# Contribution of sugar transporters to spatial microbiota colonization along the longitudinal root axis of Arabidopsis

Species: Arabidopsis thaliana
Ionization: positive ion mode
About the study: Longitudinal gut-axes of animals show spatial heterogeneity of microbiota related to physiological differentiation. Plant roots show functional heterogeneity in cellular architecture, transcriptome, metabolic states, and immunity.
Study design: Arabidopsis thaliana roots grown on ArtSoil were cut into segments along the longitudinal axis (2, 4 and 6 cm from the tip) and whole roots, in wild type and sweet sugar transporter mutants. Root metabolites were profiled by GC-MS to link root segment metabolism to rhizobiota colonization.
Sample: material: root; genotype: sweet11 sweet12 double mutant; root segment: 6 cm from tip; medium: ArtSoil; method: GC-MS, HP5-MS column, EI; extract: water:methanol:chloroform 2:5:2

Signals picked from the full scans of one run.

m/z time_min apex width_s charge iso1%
171.0 12.66 1.5e3 3 - -
146.0 12.66 2.6e3 4 - -
202.0 12.67 9.0e3 2 - -
159.0 12.67 6.6e3 2 - -
213.1 12.67 6.0e3 2 1 26
142.0 12.67 5.2e3 2 - -
115.1 12.67 4.2e3 2 - -
204.0 12.67 3.5e3 2 - -
114.0 12.67 3.4e3 2 - -
172.0 12.67 2.8e3 2 - -
102.0 12.67 2.0e3 2 - -
316.1 12.67 1.9e3 2 - -
169.0 12.67 1.7e3 2 - -
98.0 12.67 1.6e3 2 - -
174.0 12.67 1.5e3 2 - -
160.0 12.67 1.4e3 3 - -
100.0 12.67 9.7e3 2 - -
74.0 12.67 9.4e3 3 - -
133.0 12.67 7.8e3 3 - -
258.1 12.67 7.8e3 2 1 28
217.1 12.67 6.0e3 5 - -
103.0 12.67 5.7e3 6 - -
333.1 12.67 4.3e3 2 1 31
215.0 12.67 4.2e3 2 - -
348.1 12.67 3.8e3 2 1 34
243.1 12.67 3.6e3 2 - -
72.0 12.67 3.4e3 3 - -
118.0 12.67 3.3e3 2 - -
216.1 12.67 3.2e3 2 - -
128.0 12.67 3.0e3 2 - -
144.0 12.67 2.8e3 2 - -
203.0 12.67 2.8e3 2 - -
129.0 12.67 2.5e3 3 - -
305.1 12.67 2.2e3 2 - -
246.0 12.67 2.0e3 3 - -
244.0 12.67 1.9e3 2 - -
125.0 12.67 1.6e3 2 - -
119.0 12.67 1.5e3 2 - -
335.1 12.67 1.5e3 3 - -
86.0 12.67 1.4e3 3 - -
143.0 12.67 2.6e3 2 - -
101.0 12.67 2.0e3 3 - -
84.0 12.68 1.7e3 3 - -
104.0 12.68 1.3e3 2 - -
271.0 12.68 4.5e3 2 1 22
221.0 12.68 2.2e3 5 - -
307.1 12.68 1.8e3 2 - -
408.1 12.68 1.5e3 2 - -
451.0 12.69 1.7e3 2 1 41
174.1 12.75 3.1e3 2 - -
197.1 12.79 2.2e3 2 - -
71.1 12.79 4.6e3 2 - -
212.1 12.79 1.5e3 2 - -
85.1 12.80 3.3e3 2 - -
99.0 12.80 1.8e3 2 - -
155.0 12.80 1.7e3 2 - -
89.0 12.82 2.0e3 2 - -
190.0 12.82 1.4e3 2 - -
205.1 12.82 3.2e3 2 1 22
160.0 12.82 2.3e3 2 - -
233.0 12.82 1.8e3 2 1 28
189.0 12.82 5.1e3 2 - -
277.1 12.82 2.3e3 2 - -
191.0 12.83 2.2e3 3 - -
169.0 12.83 1.6e3 2 - -
303.0 12.83 1.5e3 2 1 27
187.1 12.83 2.2e3 2 - -
204.0 12.83 3.2e3 3 - -
158.0 12.85 1.5e3 2 - -
157.0 12.86 2.0e3 5 - -
229.0 12.86 1.4e3 2 - -
173.1 12.86 8.0e3 2 1 19
156.1 12.86 5.1e3 2 - -
155.1 12.86 4.8e3 2 - -
83.0 12.86 1.7e3 3 - -
90.0 12.86 1.5e3 2 - -
243.1 12.86 2.5e3 2 - -
220.0 12.87 1.9e3 2 - -
166.0 12.89 3.1e3 2 - -
128.1 12.90 5.0e3 2 - -
181.0 12.90 2.2e3 2 - -
255.1 12.90 1.8e3 2 - -
240.0 12.90 1.3e3 2 - -
116.0 12.90 4.2e3 2 - -
85.0 12.90 3.8e3 2 - -
232.0 12.90 2.2e3 2 - -
224.0 12.90 2.0e3 2 - -
109.0 12.90 1.8e3 2 - -
183.0 12.90 1.4e3 2 - -
110.0 12.90 1.8e3 4 - -
165.0 12.91 2.3e3 2 - -
146.0 12.91 2.2e3 2 - -
211.0 12.91 1.3e3 2 - -
221.1 12.91 5.5e3 2 1 21
288.1 12.91 2.1e3 1 - -
203.0 12.91 1.6e3 2 - -
129.0 12.92 8.0e3 2 - -
275.1 12.92 3.2e3 2 1 30
306.1 12.92 3.0e3 1 - -
145.0 12.92 2.6e3 2 - -
261.1 12.92 2.1e3 2 - -
171.0 12.92 1.3e3 1 - -
205.1 12.92 1.8e3 2 - -
231.1 12.96 3.8e3 2 - -
160.0 12.96 6.2e3 2 - -
157.1 12.96 2.5e3 2 - -
81.0 12.96 2.2e3 3 - -
82.1 12.96 1.8e3 2 - -
144.0 12.96 1.6e3 2 - -
138.0 12.96 1.5e3 2 - -
161.0 12.96 1.5e3 2 - -
125.0 12.96 1.4e3 2 - -
124.0 12.96 1.3e3 2 - -
156.1 12.96 1.0e4 2 - -
102.0 12.96 3.6e3 2 - -
230.1 12.96 3.5e3 2 - -
189.0 12.96 3.4e3 2 - -
83.0 12.96 2.9e3 2 - -
137.1 12.96 2.7e3 2 - -
180.1 12.96 2.3e3 2 - -
96.0 12.96 2.0e3 2 - -
305.0 12.96 1.4e3 2 - -
278.1 12.96 1.3e3 2 - -
123.1 12.97 3.4e3 2 - -
321.1 12.97 3.1e3 2 1 30
179.1 12.97 2.9e3 2 - -
111.1 12.97 2.2e3 2 - -
95.0 12.97 2.1e3 2 - -
258.0 12.97 1.6e3 2 - -
362.2 12.97 3.5e3 2 1 35
109.1 12.97 1.6e3 3 - -
151.0 12.97 1.3e3 3 - -
232.0 12.97 2.0e3 3 - -
245.1 12.98 2.8e3 3 1 24
257.0 12.98 1.6e3 3 - -
255.0 12.99 2.9e3 2 - -
345.1 12.99 4.3e3 1 1 24
259.0 12.99 1.4e3 4 - -
319.1 13.00 1.9e3 3 - -
307.1 13.01 1.7e3 2 - -
98.0 13.02 1.9e3 2 - -
267.0 13.02 1.6e3 2 - -
113.1 13.02 6.7e3 2 - -
114.1 13.02 5.0e3 2 - -
86.0 13.02 2.7e3 2 - -
224.0 13.02 1.4e3 1 - -
72.0 13.03 2.8e3 4 - -
191.1 13.03 1.0e4 1 1 22
103.0 13.03 6.0e3 2 - -
133.0 13.03 5.1e3 2 - -
143.0 13.03 3.8e3 2 - -
117.0 13.03 3.7e3 2 - -
80.9 13.03 1.6e3 2 - -
129.0 13.04 9.0e3 2 - -
189.0 13.04 6.4e3 2 1 23
243.1 13.04 3.7e3 2 - -
171.0 13.04 2.2e3 2 - -
155.0 13.04 2.0e3 2 - -
161.0 13.04 2.6e3 2 1 19
245.1 13.04 2.0e3 1 1 28
142.0 13.04 1.7e3 2 - -
317.1 13.04 1.4e3 2 - -
244.0 13.04 1.4e3 3 - -
260.1 13.05 6.2e3 2 1 25
128.0 13.05 2.4e3 3 - -
242.2 13.06 6.9e3 2 - -
70.1 13.06 3.2e3 3 - -
157.0 13.06 1.9e3 5 - -
281.0 13.07 3.3e3 2 - -
207.0 13.07 6.7e3 3 1 20
295.1 13.07 4.9e3 2 1 30
340.9 13.07 2.3e3 1 1 30
369.1 13.08 2.2e3 2 1 31
269.1 13.09 2.2e3 2 1 25
197.1 13.13 3.4e3 3 - -
212.1 13.13 1.9e3 3 - -
146.1 13.15 2.1e3 2 - -
416.2 13.18 2.2e3 1 1 41
430.1 13.20 2.0e3 1 1 39
299.0 13.22 2.4e3 2 1 23
132.0 13.25 3.1e3 2 - -
135.0 13.25 2.7e3 2 - -
304.1 13.25 2.1e3 2 - -
231.0 13.25 1.9e3 2 - -
215.0 13.25 1.4e3 3 - -
229.1 13.25 9.7e3 2 - -
126.0 13.25 6.5e3 3 - -
188.1 13.25 4.5e3 2 - -
115.0 13.25 4.0e3 2 - -
113.0 13.25 3.4e3 2 - -
230.0 13.25 3.4e3 2 - -
161.0 13.25 2.8e3 2 1 21
211.0 13.25 2.2e3 1 - -
329.1 13.25 2.1e3 2 1 34
202.0 13.25 1.5e3 2 - -
81.0 13.25 1.4e3 3 - -
422.2 13.26 5.6e3 2 1 36
291.1 13.26 5.3e3 2 - -
216.1 13.26 5.3e3 2 - -
143.0 13.26 4.6e3 2 - -
119.0 13.26 3.3e3 2 - -
158.0 13.26 3.0e3 2 - -
163.0 13.26 2.7e3 2 - -
87.0 13.26 2.6e3 3 - -
177.0 13.26 2.5e3 2 - -
344.1 13.26 2.5e3 2 - -
159.0 13.26 2.3e3 3 - -
139.0 13.26 2.3e3 2 - -
85.0 13.26 2.0e3 5 - -
292.0 13.26 1.9e3 2 - -
345.1 13.26 1.8e3 2 - -
271.1 13.26 1.8e3 2 - -
200.0 13.26 1.5e3 3 - -
331.1 13.26 1.4e3 2 - -
84.0 13.26 1.4e3 6 - -
301.0 13.26 1.3e3 2 - -
306.1 13.26 5.9e3 2 - -
175.1 13.26 4.1e3 3 - -
305.1 13.26 4.0e3 2 - -
145.0 13.26 3.7e3 2 - -
99.0 13.26 2.7e3 3 - -
170.0 13.26 2.3e3 2 - -
395.1 13.26 2.2e3 2 - -
141.0 13.26 1.5e3 3 - -
201.0 13.26 1.4e3 3 - -
83.0 13.26 1.3e3 3 - -
89.0 13.26 1.0e4 2 - -
76.0 13.26 9.5e3 3 - -
118.0 13.26 6.6e3 2 - -
153.0 13.26 5.9e3 2 - -
160.0 13.26 4.8e3 2 - -
91.0 13.26 4.6e3 3 - -
63.0 13.26 3.8e3 3 - -
114.0 13.26 3.0e3 2 - -
62.0 13.26 2.3e3 2 - -
100.0 13.27 7.4e3 3 - -
93.0 13.27 4.7e3 2 1 12
88.0 13.27 3.1e3 2 - -
90.0 13.27 3.1e3 2 - -
140.0 13.27 2.4e3 2 - -
65.0 13.27 1.3e3 3 - -
185.1 13.27 5.7e3 2 - -
142.0 13.27 3.7e3 3 - -
144.0 13.27 2.5e3 2 - -
64.0 13.27 2.2e3 2 - -
86.0 13.27 2.0e3 3 - -
176.0 13.28 1.4e3 3 - -
214.1 13.28 1.4e3 3 - -
71.0 13.29 2.2e3 4 - -
258.0 13.30 1.4e3 2 - -
257.1 13.30 4.3e3 2 - -
146.0 13.35 2.1e3 3 - -
271.2 13.37 2.4e3 2 - -
295.0 13.38 3.0e3 2 - -
305.1 13.39 2.0e3 2 - -
205.0 13.42 4.8e3 2 1 21
217.0 13.42 4.1e3 3 - -
394.1 13.42 1.5e3 2 1 33
189.0 13.42 1.3e3 2 - -
116.0 13.42 8.3e3 2 - -
87.0 13.42 2.0e3 2 - -
88.0 13.42 1.7e3 2 - -
161.0 13.43 3.4e3 2 1 13
101.0 13.43 3.2e3 2 - -
104.0 13.43 2.9e3 2 - -
146.1 13.43 2.4e3 4 - -
259.1 13.48 6.1e3 2 1 24
349.1 13.49 5.4e3 2 1 37
146.1 13.49 2.3e3 2 - -
99.0 13.50 2.2e3 6 - -
185.0 13.50 1.3e3 4 - -
186.1 13.50 7.9e3 2 - -
188.0 13.50 2.7e3 2 - -
244.0 13.51 5.7e3 2 - -
341.1 13.51 3.2e3 3 1 37
187.0 13.51 2.6e3 2 - -
190.0 13.51 2.0e3 2 - -
308.1 13.52 2.6e3 2 - -
277.1 13.52 2.4e3 2 - -
322.1 13.52 2.0e3 2 1 34
430.1 13.52 1.3e3 1 - -
189.0 13.52 7.3e3 2 - -
307.1 13.52 7.1e3 2 - -
191.0 13.52 5.3e3 3 1 24
221.1 13.52 4.7e3 3 1 24
393.2 13.52 3.7e3 2 - -
305.1 13.52 3.6e3 2 - -
306.1 13.52 2.6e3 2 - -
421.1 13.52 1.4e3 2 - -
394.2 13.52 8.8e3 2 - -
117.0 13.52 8.4e3 3 - -
319.1 13.52 8.0e3 2 1 29
395.2 13.52 4.0e3 2 - -
118.0 13.52 1.8e3 5 - -
511.2 13.52 2.1e3 2 - -
396.1 13.52 1.8e3 2 1 35
370.1 13.53 6.2e3 2 1 30
256.0 13.53 3.8e3 1 - -
328.1 13.53 2.4e3 1 - -
266.0 13.53 2.0e3 2 - -
285.0 13.53 2.0e3 2 - -
315.1 13.53 8.3e3 2 1 30
101.0 13.53 7.8e3 4 - -
445.2 13.53 7.1e3 2 1 40
211.0 13.53 5.8e3 2 1 24
387.1 13.53 4.0e3 2 1 38
373.0 13.53 2.2e3 2 1 38
241.0 13.53 2.2e3 2 - -
314.0 13.53 1.9e3 2 - -
225.0 13.53 1.9e3 2 - -
389.1 13.53 2.0e3 1 1 29
100.0 13.55 9.4e3 3 - -
142.0 13.55 5.9e3 3 - -
228.1 13.55 4.0e3 2 - -
84.0 13.55 4.0e3 3 - -
302.1 13.55 2.8e3 3 - -
86.0 13.55 2.0e3 2 - -
139.0 13.56 1.0e4 2 - -
204.1 13.56 8.5e3 3 - -
130.0 13.56 8.3e3 4 - -
114.1 13.56 8.2e3 2 - -
301.1 13.56 7.9e3 3 - -
230.1 13.56 7.3e3 2 - -
116.0 13.56 6.4e3 3 - -
273.1 13.56 5.4e3 2 1 30
132.0 13.56 4.9e3 3 - -
72.1 13.56 4.8e3 4 - -
146.1 13.56 4.7e3 2 - -
140.0 13.56 3.0e3 2 - -
61.0 13.56 2.6e3 4 - -
172.0 13.56 2.6e3 2 - -
144.0 13.56 2.4e3 3 - -
102.0 13.56 2.0e3 6 - -
248.1 13.56 1.9e3 2 - -
98.0 13.56 1.6e3 3 - -
202.0 13.56 1.6e3 2 - -
214.0 13.56 1.5e3 2 - -
90.0 13.56 1.4e3 2 - -
166.9 13.56 1.4e3 2 - -
213.0 13.56 1.4e3 4 - -
115.0 13.56 6.2e3 3 - -
362.2 13.56 5.8e3 2 1 33
188.1 13.56 5.0e3 2 - -
216.1 13.56 4.2e3 2 - -
244.1 13.56 4.0e3 2 - -
83.0 13.56 3.8e3 2 - -
154.1 13.56 3.5e3 2 - -
173.0 13.56 3.3e3 3 - -
272.0 13.56 3.0e3 2 - -
112.0 13.56 2.7e3 2 - -
174.0 13.56 1.9e3 3 - -
303.0 13.56 1.4e3 2 - -
344.2 13.56 4.9e3 2 - -
291.1 13.56 3.5e3 2 - -
183.0 13.56 1.6e3 2 - -
141.0 13.56 1.5e3 6 - -
153.0 13.56 1.5e3 3 - -
85.0 13.57 1.7e3 6 - -
113.0 13.57 3.7e3 4 - -
345.1 13.57 3.3e3 2 - -
105.0 13.57 2.9e3 2 - -
159.0 13.57 2.5e3 3 - -
317.1 13.57 2.4e3 2 - -
89.0 13.57 2.0e3 5 - -
176.9 13.57 1.8e3 2 - -
169.0 13.57 5.9e3 2 - -
143.0 13.57 4.8e3 2 - -
231.1 13.57 3.7e3 3 - -
319.1 13.57 2.8e3 1 - -
163.0 13.57 2.6e3 2 1 21
135.0 13.57 2.4e3 5 - -
118.9 13.57 2.3e3 3 - -
215.0 13.57 2.3e3 2 - -
271.0 13.57 2.1e3 2 - -
170.0 13.57 1.9e3 1 - -
332.1 13.57 1.7e3 2 - -
81.0 13.57 1.5e3 3 - -
175.0 13.57 1.3e3 3 - -
318.1 13.58 2.5e3 2 - -
346.1 13.58 1.7e3 3 - -
331.1 13.58 3.2e3 2 - -
255.0 13.58 2.3e3 2 - -
253.0 13.59 4.0e3 2 1 30
171.0 13.61 1.3e3 7 - -
292.1 13.62 9.1e3 2 1 28
277.0 13.62 1.3e3 2 - -
333.1 13.63 2.4e3 2 1 28
152.0 13.65 2.5e3 2 - -
71.1 13.66 5.5e3 2 - -
85.1 13.66 4.4e3 2 - -
70.0 13.66 1.6e3 4 - -
113.0 13.66 2.0e3 2 - -
99.1 13.66 1.9e3 3 - -
183.0 13.66 1.5e3 2 - -
317.1 13.68 4.4e3 2 1 29
221.0 13.68 3.8e3 2 1 22
201.1 13.68 3.5e3 2 1 18
251.0 13.68 2.5e3 1 - -
140.0 13.68 1.5e3 2 - -
247.1 13.69 3.9e3 2 1 27
